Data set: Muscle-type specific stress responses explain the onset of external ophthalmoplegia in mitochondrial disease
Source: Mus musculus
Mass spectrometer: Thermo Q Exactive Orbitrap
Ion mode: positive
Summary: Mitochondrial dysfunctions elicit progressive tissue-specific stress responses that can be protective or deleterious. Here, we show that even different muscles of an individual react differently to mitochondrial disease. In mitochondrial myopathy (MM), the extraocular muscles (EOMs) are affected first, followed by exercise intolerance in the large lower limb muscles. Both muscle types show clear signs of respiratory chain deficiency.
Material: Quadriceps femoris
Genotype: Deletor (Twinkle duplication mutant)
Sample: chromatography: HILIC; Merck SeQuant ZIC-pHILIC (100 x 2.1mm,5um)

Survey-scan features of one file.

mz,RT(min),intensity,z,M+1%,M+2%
511.108,11.47,2.0e5,1,22,-
140.011,11.47,1.7e5,-,-,-
145.050,11.47,1.1e5,-,-,-
603.154,11.49,1.4e6,1,21,6
392.915,11.49,7.6e5,-,-,-
507.919,11.49,7.3e5,-,-,-
213.988,11.49,7.1e5,-,-,-
98.984,11.49,6.4e5,-,-,-
505.177,11.49,4.4e5,-,-,-
490.892,11.49,3.6e5,-,-,-
701.130,11.49,1.6e5,1,23,-
588.869,11.49,1.4e5,-,-,-
504.193,11.49,1.1e5,-,-,-
288.129,11.49,8.3e4,-,-,-
116.011,11.51,1.5e6,-,-,-
311.965,11.51,1.0e6,-,-,-
409.942,11.51,9.9e5,-,-,-
447.068,11.51,6.2e5,1,17,-
294.938,11.51,5.8e5,-,-,-
357.934,11.51,3.1e5,1,18,-
605.896,11.51,3.1e5,-,-,-
703.872,11.51,1.6e5,-,-,-
196.961,11.55,1.2e6,-,-,-
336.894,11.55,3.3e5,-,-,-
256.928,11.57,3.7e5,-,-,-
132.072,11.57,8.2e4,-,-,-
61.040,11.59,8.5e5,-,-,-
191.066,11.59,5.1e5,1,6,-
219.006,11.61,2.1e5,1,12,-
329.157,11.61,1.0e5,-,-,-
171.005,11.63,3.6e5,-,-,-
261.037,11.63,3.5e5,-,-,-
273.037,11.63,2.2e5,-,-,-
243.027,11.63,2.0e5,-,-,-
190.119,11.63,1.6e5,-,-,-
353.921,11.63,1.5e5,-,-,-
278.064,11.63,1.3e5,-,-,-
188.032,11.63,9.6e4,-,-,-
358.172,11.63,8.4e4,-,-,-
433.887,11.65,1.3e5,-,-,-
291.048,11.65,9.1e4,-,-,-
237.016,11.65,8.8e4,-,-,-
308.074,11.65,8.0e4,-,-,-
162.113,11.67,2.8e5,-,-,-
400.145,11.67,2.6e5,1,16,-
427.096,11.67,2.6e5,1,14,14
204.123,11.67,2.5e5,-,-,-
229.155,11.67,1.7e5,-,-,-
281.600,11.69,3.1e5,2,18,-
218.125,11.69,1.4e5,-,-,-
132.072,11.69,9.3e4,-,-,-
61.040,11.73,7.0e5,-,-,-
198.097,11.73,2.4e5,-,-,-
562.193,11.73,1.0e5,-,-,-
273.120,11.73,1.0e5,-,-,-
366.108,11.73,9.0e4,-,-,-
90.055,11.75,1.2e6,-,-,-
291.130,11.75,7.6e5,1,12,-
416.861,11.75,2.8e5,-,-,-
619.257,11.75,1.5e5,1,27,-
104.071,11.77,1.3e6,-,-,-
123.055,11.77,1.0e6,-,-,-
61.040,11.77,1.0e6,-,-,-
72.081,11.77,3.2e5,-,-,-
584.089,11.77,2.2e5,1,17,-
405.010,11.77,1.3e5,-,-,-
74.097,11.77,1.2e5,-,-,-
362.119,11.81,2.0e5,1,19,-
480.111,11.81,1.1e5,-,-,-
146.980,11.81,8.6e4,-,-,-
83.060,11.85,2.1e6,-,-,-
538.084,11.85,9.2e4,-,-,-
309.166,11.87,9.8e4,-,-,-
431.177,11.89,1.3e5,1,25,-
152.057,11.91,1.5e6,1,6,-
462.042,11.91,4.8e5,1,11,-
684.256,11.91,1.3e5,-,-,-
97.029,11.91,8.6e4,-,-,-
249.108,11.93,2.7e5,1,14,-
233.077,11.93,1.1e5,-,-,-
212.212,11.93,1.0e5,-,-,-
135.030,11.93,8.4e4,-,-,-
142.086,11.95,1.8e5,-,-,-
104.071,11.99,1.4e6,-,-,-
74.098,11.99,1.7e5,-,-,-
83.060,12.01,1.9e6,-,-,-
277.103,12.01,1.7e5,-,-,-
225.016,12.01,1.3e5,-,-,-
484.277,12.03,1.5e5,1,27,-
243.027,12.03,1.4e5,-,-,-
566.078,12.03,1.2e5,-,-,-
261.037,12.05,6.5e5,-,-,-
278.064,12.05,5.1e5,1,9,-
123.055,12.09,1.3e6,-,-,-
428.037,12.09,4.4e5,-,-,-
83.060,12.11,2.0e6,-,-,-
148.061,12.11,1.9e6,1,5,-
90.055,12.11,8.7e5,-,-,-
130.050,12.11,6.1e5,1,6,-
263.088,12.11,4.2e5,1,8,-
287.087,12.11,2.9e5,1,15,-
262.140,12.11,2.7e5,-,-,-
327.080,12.11,1.7e5,-,-,-
269.117,12.11,1.4e5,-,-,-
84.044,12.11,1.2e5,-,-,-
269.077,12.11,9.8e4,-,-,-
243.650,12.11,9.5e4,-,-,-
241.082,12.11,8.4e4,-,-,-
408.161,12.13,1.9e5,-,-,-
158.045,12.13,8.3e4,-,-,-
613.159,12.17,1.2e6,1,25,9
328.995,12.17,1.0e5,-,-,-
307.083,12.19,8.7e5,2,20,-
249.072,12.23,1.9e5,-,-,-
70.065,12.23,1.5e5,-,-,-
89.071,12.26,1.9e5,-,-,-
291.082,12.28,1.6e5,-,-,-
122.097,12.28,8.7e4,-,-,-
205.155,12.30,3.0e5,1,10,-
336.140,12.30,1.2e5,-,-,-
238.038,12.32,1.9e5,-,-,-
277.103,12.36,6.2e5,1,9,-
259.093,12.36,2.4e5,-,-,-
132.138,12.38,4.2e5,1,8,-
58.065,12.38,1.4e5,-,-,-
263.088,12.46,3.8e5,1,10,-
299.172,12.46,2.0e5,1,12,-
245.077,12.48,1.1e5,-,-,-
308.020,12.48,1.1e5,-,-,-
144.982,12.50,1.7e5,-,-,-
214.091,12.56,1.7e6,-,-,-
255.145,12.56,1.4e6,1,12,25
137.046,12.56,9.1e5,-,-,-
188.116,12.56,8.7e5,2,20,-
249.072,12.56,8.0e5,1,8,-
212.085,12.56,2.5e5,-,-,-
212.104,12.56,1.7e5,-,-,-
375.224,12.56,1.7e5,1,19,-
196.170,12.56,1.7e5,-,-,-
168.069,12.56,1.1e5,-,-,-
184.181,12.56,1.1e5,-,-,-
191.111,12.56,8.3e4,-,-,-
167.154,12.56,8.2e4,-,-,-
61.040,12.58,9.5e5,-,-,-
284.197,12.58,5.3e5,-,-,-
221.150,12.58,2.0e5,-,-,-
212.106,12.60,1.4e5,-,-,-
212.082,12.62,8.2e4,-,-,-
338.031,12.64,2.8e5,-,-,-
109.076,12.66,3.4e5,1,9,-
90.055,12.70,8.9e5,-,-,-
59.061,12.72,1.9e6,-,-,-
61.040,12.72,1.0e6,-,-,-
90.091,12.72,3.6e5,-,-,-
133.028,12.78,1.3e5,-,-,-
175.144,12.80,5.1e5,1,10,-
116.011,12.80,1.4e5,-,-,-
248.022,12.80,1.3e5,-,-,-
202.997,12.80,1.2e5,-,-,-
357.924,12.80,8.6e4,-,-,-
137.046,12.82,6.4e5,-,-,-
176.962,12.82,3.8e5,-,-,-
248.161,12.82,1.1e5,-,-,-
173.081,12.82,8.8e4,-,-,-
232.166,12.86,1.1e5,-,-,-
606.085,12.88,1.3e5,-,-,-
151.080,12.90,2.7e5,-,-,-
59.061,12.92,1.8e6,-,-,-
123.055,12.92,1.1e6,-,-,-
210.061,12.94,1.3e5,-,-,-
212.107,12.96,1.2e5,-,-,-
258.110,12.96,9.0e4,-,-,-
464.082,13.00,3.6e5,1,16,-
147.113,13.00,1.4e5,-,-,-
215.016,13.04,1.2e5,-,-,-
148.097,13.06,5.0e5,1,6,-
123.055,13.08,1.2e6,-,-,-
83.060,13.10,2.0e6,-,-,-
87.092,13.10,4.8e5,-,-,-
123.055,13.14,1.1e6,-,-,-
306.076,13.14,2.0e5,1,11,-
59.061,13.16,1.7e6,-,-,-
420.125,13.20,1.4e5,-,-,-
414.884,13.22,2.8e5,-,-,-
137.046,13.24,5.0e5,-,-,-
83.060,13.26,2.0e6,-,-,-
104.071,13.26,1.9e6,-,-,-
72.081,13.26,3.8e5,-,-,-
204.148,13.28,1.1e5,-,-,-
90.055,13.36,5.6e5,-,-,-
104.107,13.38,4.7e5,-,-,-
277.968,13.42,9.2e4,-,-,-
61.040,13.46,9.7e5,-,-,-
357.934,13.47,2.6e5,-,-,-
598.068,13.47,9.5e4,-,-,-
58.065,13.53,3.4e5,-,-,-
132.077,13.57,1.9e6,-,-,-
137.046,13.59,5.8e5,-,-,-
244.033,13.59,1.2e5,-,-,-
90.055,13.61,8.4e5,-,-,-
